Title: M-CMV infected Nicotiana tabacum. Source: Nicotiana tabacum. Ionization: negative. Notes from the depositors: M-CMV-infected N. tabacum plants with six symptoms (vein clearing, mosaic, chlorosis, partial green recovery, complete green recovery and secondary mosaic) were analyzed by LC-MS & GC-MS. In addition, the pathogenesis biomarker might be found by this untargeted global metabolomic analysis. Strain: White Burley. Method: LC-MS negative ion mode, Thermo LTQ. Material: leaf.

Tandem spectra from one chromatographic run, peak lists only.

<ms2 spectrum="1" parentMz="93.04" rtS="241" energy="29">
<mass>91.98 92.79</mass>
<rel>73 1000</rel>
</ms2>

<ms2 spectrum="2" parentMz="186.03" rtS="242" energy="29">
<mass>88.84 89.87 90.92 91.84 92.92 94.02 110.80 115.81 116.80 121.82 122.78 123.86 124.94 134.47 139.99 140.91 141.90 145.96 146.88 147.97 148.96 153.99 154.86 156.03 165.90 167.02 167.87 186.13</mass>
<rel>44 94 114 217 148 45 60 150 127 89 119 430 258 79 75 197 42 145 326 371 109 86 53 50 339 1000 389 77</rel>
</ms2>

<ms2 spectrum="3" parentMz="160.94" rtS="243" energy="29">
<mass>58.67 70.87 72.70 80.76 82.78 84.87 88.91 96.85 98.81 100.80 102.76 112.82 114.80 115.84 116.80 124.94 128.96 130.09 130.92 132.28 132.91 142.80 160.97</mass>
<rel>165 63 264 44 83 155 376 248 82 502 86 616 191 47 837 99 52 77 1000 169 396 307 256</rel>
</ms2>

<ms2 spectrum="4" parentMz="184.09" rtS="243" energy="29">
<mass>68.64 88.04 88.87 89.87 90.77 91.63 92.87 114.91 115.80 120.87 122.17 123.94 131.97 132.84 138.89 139.86 140.96 145.13 145.95 146.99 150.93 153.88 154.85 163.92 164.87 165.93 167.11 170.76</mass>
<rel>79 116 520 138 136 111 117 128 100 258 88 125 142 106 264 240 228 92 305 243 67 92 146 118 558 1000 95 120</rel>
</ms2>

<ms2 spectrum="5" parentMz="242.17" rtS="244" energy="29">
<mass>181.06 182.09 224.18 225.02 226.12</mass>
<rel>608 68 47 1000 136</rel>
</ms2>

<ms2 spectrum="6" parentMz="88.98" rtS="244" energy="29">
<mass>87.88 88.77</mass>
<rel>164 1000</rel>
</ms2>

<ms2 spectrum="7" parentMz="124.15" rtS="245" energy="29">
<mass>59.82 61.76 78.52 79.62 90.78 96.86 103.97 104.79</mass>
<rel>92 1000 76 849 64 76 153 247</rel>
</ms2>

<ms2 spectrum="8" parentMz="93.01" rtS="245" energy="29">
<mass>72.05 73.87 92.83</mass>
<rel>1 7 1000</rel>
</ms2>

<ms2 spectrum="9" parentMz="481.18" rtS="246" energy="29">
<mass>172.89 173.88 274.97 307.06 449.10 450.21</mass>
<rel>1000 44 73 67 893 100</rel>
</ms2>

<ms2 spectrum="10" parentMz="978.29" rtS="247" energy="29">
<mass>313.25 350.40 399.24 400.12 502.52 605.64 699.52 728.38 795.08 804.71 815.81 854.40 891.34 932.50 934.64 944.41 946.30 947.53 955.14 958.61 959.96 960.56 963.30 975.03</mass>
<rel>206 371 417 123 243 726 258 335 623 131 267 347 324 356 187 585 591 197 566 299 335 302 1000 235</rel>
</ms2>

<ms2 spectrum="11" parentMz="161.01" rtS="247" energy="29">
<mass>58.85 70.85 72.76 82.71 84.87 86.66 88.77 96.85 98.89 100.82 102.95 112.80 114.85 115.92 116.78 124.92 128.74 129.90 130.85 132.10 132.92 142.84 160.97</mass>
<rel>77 127 280 147 112 48 251 264 59 366 60 565 166 69 682 78 43 58 1000 49 539 237 252</rel>
</ms2>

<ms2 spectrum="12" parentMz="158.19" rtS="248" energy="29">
<mass>157.02 158.01</mass>
<rel>37 1000</rel>
</ms2>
